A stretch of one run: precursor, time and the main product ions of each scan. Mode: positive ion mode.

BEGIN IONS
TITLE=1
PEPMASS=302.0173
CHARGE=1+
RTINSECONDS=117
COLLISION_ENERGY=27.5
70.0655 24
91.9509 20
93.0858 11
112.1000 100
119.0641 11
158.0146 13
171.9935 11
174.0091 17
200.9728 13
212.0257 15
217.0280 24
230.0378 14
302.0211 13
END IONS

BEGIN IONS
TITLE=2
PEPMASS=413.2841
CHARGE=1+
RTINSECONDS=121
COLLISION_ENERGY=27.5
91.9530 5
187.2120 3
237.1074 4
353.0283 4
388.9444 3
413.2890 100
END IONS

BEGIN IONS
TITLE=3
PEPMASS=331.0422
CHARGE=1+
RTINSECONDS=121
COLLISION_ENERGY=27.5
71.9919 23
85.9047 26
91.9515 100
287.0565 35
301.1186 48
316.1403 32
END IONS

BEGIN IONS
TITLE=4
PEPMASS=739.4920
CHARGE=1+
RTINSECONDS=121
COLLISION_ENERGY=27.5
89.0606 45
91.9485 21
91.9545 18
133.0872 23
353.2325 15
739.4995 100
END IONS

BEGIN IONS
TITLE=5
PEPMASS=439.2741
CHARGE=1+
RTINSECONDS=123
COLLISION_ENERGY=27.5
219.1751 100
221.1115 31
439.2791 11
END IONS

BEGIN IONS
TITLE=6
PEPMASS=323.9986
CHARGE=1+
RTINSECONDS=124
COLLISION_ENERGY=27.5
80.9847 38
91.9536 52
96.1279 38
102.0169 37
144.8141 42
167.1068 42
182.9960 42
250.0780 44
264.9883 100
278.9255 40
END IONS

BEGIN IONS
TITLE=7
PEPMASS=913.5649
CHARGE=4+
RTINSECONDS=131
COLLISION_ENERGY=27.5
307.2640 75
309.2816 63
424.0924 50
712.7717 65
924.2309 74
962.9204 93
1131.3215 63
1507.0610 81
2098.3835 75
2469.9468 100
END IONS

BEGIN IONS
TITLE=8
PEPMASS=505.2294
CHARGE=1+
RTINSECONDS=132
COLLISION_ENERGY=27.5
54.9615 26
91.9515 90
92.9351 32
93.9321 27
146.9822 39
414.1754 41
475.7531 38
505.2337 100
END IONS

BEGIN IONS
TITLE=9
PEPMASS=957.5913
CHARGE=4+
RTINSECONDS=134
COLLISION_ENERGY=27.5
280.5197 11
378.1934 14
431.2181 37
490.2928 100
518.3237 15
839.2666 16
987.7910 15
1288.7357 16
1355.0415 17
1584.4862 17
2488.2490 20
END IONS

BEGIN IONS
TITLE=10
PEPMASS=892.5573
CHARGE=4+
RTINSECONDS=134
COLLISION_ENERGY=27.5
265.5802 46
307.2631 78
309.2783 100
1267.7970 72
1742.9244 78
END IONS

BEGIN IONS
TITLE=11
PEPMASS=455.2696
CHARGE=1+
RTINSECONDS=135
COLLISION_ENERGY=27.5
120.0812 24
219.1751 100
237.1063 17
455.2739 8
END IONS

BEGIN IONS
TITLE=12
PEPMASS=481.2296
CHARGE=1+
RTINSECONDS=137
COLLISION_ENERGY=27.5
54.0097 7
91.9504 33
104.1073 19
109.0177 11
146.9824 47
149.0378 9
184.0743 29
303.8240 11
316.8185 9
411.7378 10
481.2340 100
END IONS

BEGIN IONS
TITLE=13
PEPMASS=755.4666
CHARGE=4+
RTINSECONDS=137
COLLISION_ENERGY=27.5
285.3354 6
309.2794 8
755.4704 100
835.4560 11
1779.9456 13
1973.4623 12
END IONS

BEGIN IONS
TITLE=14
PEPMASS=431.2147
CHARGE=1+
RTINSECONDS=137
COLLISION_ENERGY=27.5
57.0703 2
91.9499 4
146.9821 51
176.9333 2
203.8418 2
285.2433 40
387.1918 4
431.2184 100
END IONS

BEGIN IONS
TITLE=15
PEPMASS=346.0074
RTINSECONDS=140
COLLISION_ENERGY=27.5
91.9504 100
153.8641 41
217.2174 48
302.0313 67
END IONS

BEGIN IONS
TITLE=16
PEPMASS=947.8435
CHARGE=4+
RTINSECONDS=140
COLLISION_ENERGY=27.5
271.7029 28
309.2795 100
336.2768 36
432.4302 39
438.9546 37
453.7661 38
461.0683 33
797.7560 45
1120.6398 48
1282.7549 41
2997.9844 62
3717.4395 56
END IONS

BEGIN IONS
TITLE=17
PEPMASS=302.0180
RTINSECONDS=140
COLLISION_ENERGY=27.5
70.0654 15
85.0174 15
91.9524 54
112.0999 100
217.0282 20
221.1140 20
226.2174 17
END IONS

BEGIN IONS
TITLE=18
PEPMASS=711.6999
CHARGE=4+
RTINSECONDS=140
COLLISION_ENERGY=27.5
199.2390 60
203.8116 57
275.7877 87
300.0414 86
309.2811 100
379.5733 78
413.7471 73
528.4106 84
586.3564 99
638.5864 88
999.4936 98
END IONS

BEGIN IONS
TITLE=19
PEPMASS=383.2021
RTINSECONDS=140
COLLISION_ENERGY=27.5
74.0889 6
91.9508 12
267.1234 9
290.2859 6
327.1424 16
383.2050 100
END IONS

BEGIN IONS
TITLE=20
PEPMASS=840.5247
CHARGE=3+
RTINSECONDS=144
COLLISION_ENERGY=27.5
177.1126 66
178.1161 14
184.0738 56
194.1163 14
283.1740 24
307.2633 36
309.2796 100
494.3267 30
495.3315 22
570.0590 22
611.9271 21
659.4573 21
1109.7981 25
1363.5385 27
1530.5634 27
END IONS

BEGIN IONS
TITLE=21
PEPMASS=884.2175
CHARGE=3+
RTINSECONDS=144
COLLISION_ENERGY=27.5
184.0737 28
242.9889 22
283.1766 27
307.2639 100
309.2797 63
327.2057 31
457.2367 33
458.2357 42
495.4599 27
584.1918 27
606.0539 27
627.5607 29
681.8402 31
840.3151 31
968.8138 34
1296.3663 35
1396.5371 42
END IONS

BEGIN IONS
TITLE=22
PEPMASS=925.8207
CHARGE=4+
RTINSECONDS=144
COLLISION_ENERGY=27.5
283.1772 27
307.2611 20
309.2787 100
310.2819 21
371.2300 16
546.8588 19
729.5047 19
817.5629 18
945.1304 22
1584.6434 22
END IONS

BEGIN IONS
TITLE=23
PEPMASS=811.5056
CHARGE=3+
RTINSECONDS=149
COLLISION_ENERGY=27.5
167.7273 6
177.1128 47
192.7184 7
195.1254 8
221.1392 14
239.1499 9
245.3082 8
281.2481 11
283.1746 11
307.2644 28
309.2797 100
310.2837 19
327.2041 12
556.9373 10
574.3403 12
1026.0769 14
1185.9200 14
END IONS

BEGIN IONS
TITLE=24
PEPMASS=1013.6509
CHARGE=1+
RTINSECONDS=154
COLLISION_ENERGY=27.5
86.0967 4
89.0601 3
104.1074 70
184.0739 100
476.3155 6
494.3257 26
502.3311 6
520.3412 23
END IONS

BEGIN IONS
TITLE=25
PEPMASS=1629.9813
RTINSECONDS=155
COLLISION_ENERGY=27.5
146.9823 14
153.5102 3
155.6035 2
179.8402 3
187.0645 2
189.4162 2
198.0900 4
254.4742 3
341.8899 3
483.2502 54
484.2543 15
507.2501 100
508.2539 28
531.2524 7
542.3244 30
543.3286 12
566.3235 42
567.3251 17
614.9015 4
1541.3420 4
END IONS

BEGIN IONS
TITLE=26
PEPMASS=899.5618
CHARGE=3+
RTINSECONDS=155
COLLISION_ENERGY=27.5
195.1233 7
216.8925 6
221.1405 14
257.2583 7
269.1373 9
283.1765 11
307.2650 48
308.2675 14
309.2790 100
309.3088 8
310.2834 12
327.2011 12
371.2318 17
415.2554 10
418.6657 9
419.2233 7
652.2542 11
673.7408 9
END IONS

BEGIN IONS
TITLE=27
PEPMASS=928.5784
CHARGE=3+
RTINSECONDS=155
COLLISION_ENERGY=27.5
278.7216 14
283.1750 15
307.2638 90
309.2798 100
371.2257 14
375.2044 14
551.3151 16
1332.9047 20
END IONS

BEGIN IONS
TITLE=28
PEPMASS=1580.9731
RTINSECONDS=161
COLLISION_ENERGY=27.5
146.9822 5
337.2767 3
483.2499 100
534.3610 3
542.3239 61
END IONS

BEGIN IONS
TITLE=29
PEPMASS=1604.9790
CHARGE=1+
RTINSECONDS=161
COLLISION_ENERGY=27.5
146.9815 4
221.3533 3
461.8667 4
483.2498 100
507.2480 57
534.3618 6
542.3229 61
543.3239 5
566.3237 33
743.1261 4
END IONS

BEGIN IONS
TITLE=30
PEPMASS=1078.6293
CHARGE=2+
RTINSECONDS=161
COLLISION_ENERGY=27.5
184.0739 81
378.9880 10
483.2509 26
484.2521 14
499.2234 100
500.2272 69
502.3326 20
518.2361 12
520.3417 64
521.3439 10
534.3600 6
542.3259 15
544.3418 15
558.2983 75
559.3006 79
574.2607 31
598.2635 7
654.2166 7
677.3621 13
945.5323 8
1139.6464 7
1378.1342 8
END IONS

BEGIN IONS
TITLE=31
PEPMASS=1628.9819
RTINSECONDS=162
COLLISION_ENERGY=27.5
116.4795 18
136.9713 18
211.0146 23
234.4035 26
338.8845 36
403.5012 28
483.2511 80
507.2530 85
542.3292 100
566.3260 41
1136.6068 34
END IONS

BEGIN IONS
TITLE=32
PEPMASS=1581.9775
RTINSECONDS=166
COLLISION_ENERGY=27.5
146.9816 4
176.4624 2
254.3139 3
483.2497 100
484.2517 29
542.3238 70
543.3261 25
661.5726 3
END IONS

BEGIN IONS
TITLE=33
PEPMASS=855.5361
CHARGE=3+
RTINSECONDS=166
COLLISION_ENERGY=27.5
177.1126 23
195.1228 4
199.0981 3
221.1387 4
239.1500 8
243.1239 5
283.1768 8
307.2663 10
308.2674 3
309.2794 100
309.3142 5
310.2829 16
327.2036 8
331.1758 3
371.2296 7
415.2598 3
419.2284 3
459.2802 3
507.2847 4
944.5894 3
1676.3857 3
2158.0789 3
END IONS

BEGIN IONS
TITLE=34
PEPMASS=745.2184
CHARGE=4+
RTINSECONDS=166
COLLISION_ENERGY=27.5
210.0764 5
239.1492 8
283.1754 11
283.2634 20
309.2797 100
310.2828 16
494.9016 6
656.5905 6
728.3579 7
871.2068 6
1653.1646 7
END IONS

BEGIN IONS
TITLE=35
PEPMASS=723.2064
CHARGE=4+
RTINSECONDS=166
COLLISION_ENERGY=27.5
210.1708 6
283.1754 11
283.2645 12
300.8745 7
303.7984 7
309.2794 100
310.2824 20
353.6090 7
461.6578 8
622.3306 8
1399.6010 9
1873.9232 12
2858.9941 9
END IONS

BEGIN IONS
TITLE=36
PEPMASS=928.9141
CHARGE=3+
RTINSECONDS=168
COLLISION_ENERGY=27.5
195.1234 3
199.0977 2
221.1400 4
239.1497 6
243.1227 3
283.1770 9
283.2666 3
287.1493 2
307.2653 6
309.2796 100
309.3148 5
310.2820 15
327.2046 7
331.1776 4
371.2296 5
375.2029 4
415.2555 5
419.2296 3
459.2815 3
463.2532 3
1086.7471 3
1727.8988 3
END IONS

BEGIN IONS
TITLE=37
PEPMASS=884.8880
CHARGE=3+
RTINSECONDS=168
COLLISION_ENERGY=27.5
195.1227 4
199.0971 4
221.1387 5
239.1495 8
243.1230 3
283.1760 7
283.2635 3
287.1515 4
307.2639 5
309.2796 100
310.2834 15
327.2022 7
331.1776 3
371.2272 5
375.2014 3
415.2534 3
419.2274 4
459.2812 3
463.2532 2
777.7432 2
1022.5178 3
1894.8657 3
END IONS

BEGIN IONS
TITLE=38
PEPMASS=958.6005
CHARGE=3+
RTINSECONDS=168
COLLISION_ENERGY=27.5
199.0979 3
221.1386 7
239.1495 4
248.7170 3
267.3934 3
283.1755 4
283.2653 4
287.1491 3
307.2639 5
308.2674 6
309.2795 100
310.2827 22
319.4718 3
327.2035 6
371.2289 8
375.2006 6
415.2596 4
419.2285 4
459.2849 5
462.0029 3
743.6829 3
1641.1692 4
END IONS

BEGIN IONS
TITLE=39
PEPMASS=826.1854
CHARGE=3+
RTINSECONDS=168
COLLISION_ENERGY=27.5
175.0963 7
177.1126 29
195.1231 5
199.0966 4
221.1380 5
239.1498 12
281.2498 5
283.1761 10
283.2641 9
287.1497 7
307.2636 21
309.2796 100
310.2826 16
327.2013 6
331.1742 5
375.2060 5
415.2548 5
419.2289 5
459.2817 5
480.1831 5
1425.6038 5
2453.7092 4
END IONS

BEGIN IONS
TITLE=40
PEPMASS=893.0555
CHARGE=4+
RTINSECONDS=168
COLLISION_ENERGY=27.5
283.1758 10
283.2655 10
307.2644 7
309.2797 100
310.2835 18
327.2021 7
352.5678 5
371.2270 9
415.2542 10
517.7209 5
3230.5901 8
END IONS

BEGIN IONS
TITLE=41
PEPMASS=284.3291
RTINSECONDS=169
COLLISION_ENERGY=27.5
64.0894 1
215.1926 2
259.8213 1
270.1134 1
272.0690 1
284.3318 100
END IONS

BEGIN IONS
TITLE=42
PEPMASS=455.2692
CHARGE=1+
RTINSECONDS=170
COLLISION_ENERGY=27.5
57.0703 3
85.0525 24
90.0376 5
119.0737 3
120.0812 32
121.0892 4
146.0605 17
151.0456 3
152.0533 20
161.0715 5
163.1121 4
175.0868 6
176.0946 5
186.0922 4
189.1028 13
203.1185 47
235.0906 86
236.0984 75
237.1073 9
343.1479 6
399.2112 100
455.2741 8
END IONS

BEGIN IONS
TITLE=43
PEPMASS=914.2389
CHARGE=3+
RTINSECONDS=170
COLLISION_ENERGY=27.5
195.1233 4
199.0968 3
221.1399 4
239.1503 5
243.1235 3
283.1762 9
287.1499 3
307.2635 12
309.2794 100
310.2830 17
327.2009 8
331.1768 4
371.2312 5
375.2062 3
415.2557 3
459.2822 5
507.2858 3
547.3565 3
551.3173 2
2423.6982 2
2608.2610 3
2658.4690 2
END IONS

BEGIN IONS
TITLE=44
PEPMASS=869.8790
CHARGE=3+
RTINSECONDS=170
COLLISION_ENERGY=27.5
195.1229 4
199.0969 5
221.1383 5
239.1503 7
243.1229 5
283.1758 9
283.2650 4
287.1500 4
307.2634 12
308.2671 3
309.2795 100
310.2827 15
327.2025 6
331.1758 5
371.2296 5
375.2033 3
415.2572 3
419.2294 5
459.2813 3
463.2552 3
507.2828 3
2163.5049 2
END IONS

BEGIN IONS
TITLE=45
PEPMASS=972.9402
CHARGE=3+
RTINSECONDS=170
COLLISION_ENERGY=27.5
221.1377 5
231.5786 2
283.1766 8
309.2793 100
310.2836 12
371.2304 3
415.2546 4
423.1343 4
939.3153 4
1087.6908 5
1309.9210 4
1554.8127 4
END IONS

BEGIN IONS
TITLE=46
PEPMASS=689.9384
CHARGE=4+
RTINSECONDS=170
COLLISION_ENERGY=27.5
235.4453 11
239.6817 10
283.2648 20
309.2797 100
310.2844 13
381.3258 13
427.4113 12
528.9752 16
1114.5891 16
END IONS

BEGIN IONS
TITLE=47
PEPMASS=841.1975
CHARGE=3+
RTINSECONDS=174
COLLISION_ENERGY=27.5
175.0965 6
177.1128 22
184.0739 46
195.1230 4
199.0966 3
239.1498 6
243.1232 2
283.1746 8
283.2630 8
287.1510 3
309.2795 100
310.2830 23
327.2025 6
371.2288 4
375.2023 4
415.2550 3
419.2311 4
463.2554 3
478.3320 5
496.3403 14
1519.6875 2
1923.0690 3
END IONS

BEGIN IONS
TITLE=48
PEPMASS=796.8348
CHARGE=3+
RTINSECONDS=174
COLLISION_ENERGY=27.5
175.0966 3
177.1126 25
184.0733 4
199.0963 5
221.1390 5
239.1511 4
243.1231 5
283.1761 9
283.2645 8
287.1503 4
309.2795 100
310.2827 21
327.2025 4
356.8348 3
371.2285 4
375.2019 5
419.2325 4
507.2815 4
594.9891 3
772.7902 3
868.0546 4
884.6236 3
END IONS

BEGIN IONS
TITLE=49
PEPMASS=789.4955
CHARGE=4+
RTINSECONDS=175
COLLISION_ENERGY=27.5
221.1400 4
239.1492 4
243.1223 2
265.2534 4
283.1766 7
283.2635 8
287.1475 2
309.2796 100
310.2830 27
311.1776 2
327.2033 2
353.3053 3
371.2281 5
415.2522 4
463.2595 3
507.2845 4
651.1711 3
749.6863 3
799.7468 3
1285.5566 4
1811.7169 3
3055.5764 4
END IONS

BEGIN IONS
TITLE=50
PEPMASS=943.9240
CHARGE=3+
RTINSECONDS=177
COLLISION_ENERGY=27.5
195.1239 3
199.0973 2
221.1398 4
239.1503 4
243.1236 3
283.1743 6
283.2649 2
287.1499 2
309.2794 100
310.2826 23
327.2046 4
331.1778 3
353.3056 2
371.2301 3
375.2030 3
415.2579 4
419.2326 3
459.2841 3
463.2569 2
507.2881 2
END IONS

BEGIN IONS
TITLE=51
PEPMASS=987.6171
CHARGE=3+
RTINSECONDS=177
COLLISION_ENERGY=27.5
209.0683 2
221.1371 2
239.1491 5
258.3932 2
283.1761 7
287.1479 3
309.2797 100
310.2816 13
327.2031 4
371.2288 5
461.8209 3
463.2569 3
507.2821 4
581.0818 3
857.2291 3
2366.0466 5
END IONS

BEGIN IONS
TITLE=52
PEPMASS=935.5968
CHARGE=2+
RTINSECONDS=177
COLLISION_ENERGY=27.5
131.0703 8
133.0863 100
175.0973 8
177.1125 42
221.1387 10
283.2646 43
284.2676 9
307.2634 86
309.2783 37
310.2825 10
327.2010 13
331.1765 9
415.2567 9
463.2578 9
509.2707 9
568.3452 13
605.9044 8
625.5610 8
719.9324 9
809.5367 9
1628.0232 10
1675.1066 12
END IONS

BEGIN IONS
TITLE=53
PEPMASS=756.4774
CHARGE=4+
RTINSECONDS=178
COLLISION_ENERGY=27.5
221.1387 5
239.1497 5
243.1227 4
265.2539 3
283.1763 8
283.2646 6
287.1485 4
307.2623 2
309.2797 100
310.2828 23
327.2029 6
331.1744 3
371.2294 7
375.2015 3
415.2563 5
419.2241 2
437.2458 2
459.2864 3
1022.0217 3
1490.4800 3
1802.1726 3
END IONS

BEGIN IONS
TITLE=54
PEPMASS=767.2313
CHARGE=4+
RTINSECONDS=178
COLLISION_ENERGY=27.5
221.1390 6
239.1495 4
243.1219 4
265.2536 3
283.1761 8
283.2648 5
287.1498 3
309.2794 100
310.2827 16
327.2028 5
331.1764 3
371.2289 5
375.2043 3
415.2568 4
419.2290 4
463.2552 2
507.2812 2
1083.8108 2
END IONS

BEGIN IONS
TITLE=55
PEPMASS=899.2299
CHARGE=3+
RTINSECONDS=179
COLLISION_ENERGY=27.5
195.1227 2
199.0966 2
221.1391 3
239.1497 4
243.1227 3
283.1763 7
287.1493 3
309.2796 100
310.2829 16
327.2022 6
331.1764 3
371.2297 4
375.2030 3
415.2542 3
419.2284 4
463.2559 3
507.2814 2
END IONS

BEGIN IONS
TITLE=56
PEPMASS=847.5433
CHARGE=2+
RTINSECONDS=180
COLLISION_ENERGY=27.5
123.1171 6
131.0702 6
133.0863 100
137.0598 6
155.0703 9
175.0977 7
177.1128 30
221.1386 6
239.1490 10
283.1762 7
283.2634 45
284.2676 10
287.1500 7
307.2637 94
309.2803 22
310.2849 6
419.2286 6
463.2572 6
538.4179 5
548.2795 5
754.9906 5
851.1827 5
END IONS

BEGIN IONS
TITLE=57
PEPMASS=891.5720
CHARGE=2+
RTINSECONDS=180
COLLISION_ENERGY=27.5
133.0864 100
134.0897 6
137.0603 6
155.0709 6
157.0865 5
175.0966 5
177.1128 38
177.1263 6
184.0745 14
283.1784 12
283.2637 43
284.2686 17
307.2643 89
307.2970 6
309.2809 15
327.2053 9
371.2297 6
375.2053 5
419.2311 9
459.2835 5
463.2553 5
546.3621 11
END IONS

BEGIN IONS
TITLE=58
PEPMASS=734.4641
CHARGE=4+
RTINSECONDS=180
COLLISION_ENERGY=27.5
221.1386 5
239.1496 7
243.1237 4
265.1653 3
265.2534 3
283.1764 8
283.2636 8
287.1505 4
309.2798 100
310.2831 23
327.2018 5
331.1772 3
371.2273 5
415.2559 4
419.2337 2
457.5177 2
459.2815 2
463.2524 4
848.8557 3
1079.8412 3
1183.9186 3
END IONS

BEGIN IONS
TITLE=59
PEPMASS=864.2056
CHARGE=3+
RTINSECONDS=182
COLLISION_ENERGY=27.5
184.0732 6
191.5975 2
195.1227 4
199.0967 5
239.1493 6
243.1236 4
283.1759 5
287.1505 2
309.2795 100
310.2821 20
327.2039 5
331.1742 5
345.0986 3
371.2294 4
375.2055 4
415.2596 3
496.3419 4
497.2741 2
497.3426 5
562.1591 3
814.0898 3
1961.9866 4
END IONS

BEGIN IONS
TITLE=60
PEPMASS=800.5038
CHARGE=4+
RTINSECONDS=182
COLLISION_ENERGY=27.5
239.1495 5
240.1175 3
252.1108 3
283.1748 6
309.2795 100
310.2842 22
415.2552 4
419.2269 4
821.5068 4
857.5230 4
1132.7074 5
1249.5765 4
END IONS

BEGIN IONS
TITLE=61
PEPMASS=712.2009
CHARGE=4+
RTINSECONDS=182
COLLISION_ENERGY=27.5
195.1229 5
205.1958 5
239.1513 8
274.4864 6
283.1761 10
283.2642 10
307.2638 11
309.2792 100
310.2839 19
327.2022 10
415.2572 7
459.2809 6
559.5163 5
818.5637 6
835.8944 6
1410.7896 6
END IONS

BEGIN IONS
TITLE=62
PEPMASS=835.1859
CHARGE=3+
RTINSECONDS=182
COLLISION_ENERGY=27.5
175.0964 3
177.1126 16
195.1217 3
199.0973 3
221.1392 3
239.1495 6
243.1232 3
283.1766 7
287.1496 3
309.2793 100
310.2838 16
327.2046 4
331.1748 3
371.2290 4
375.2036 5
415.2571 4
419.2275 3
503.3192 2
651.5658 2
END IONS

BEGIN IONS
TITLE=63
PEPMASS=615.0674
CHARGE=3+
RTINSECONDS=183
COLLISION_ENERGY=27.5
133.0858 100
163.6209 48
163.9253 46
168.4214 47
736.7899 70
END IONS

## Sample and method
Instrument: Thermo Q Exactive Orbitrap
Sample: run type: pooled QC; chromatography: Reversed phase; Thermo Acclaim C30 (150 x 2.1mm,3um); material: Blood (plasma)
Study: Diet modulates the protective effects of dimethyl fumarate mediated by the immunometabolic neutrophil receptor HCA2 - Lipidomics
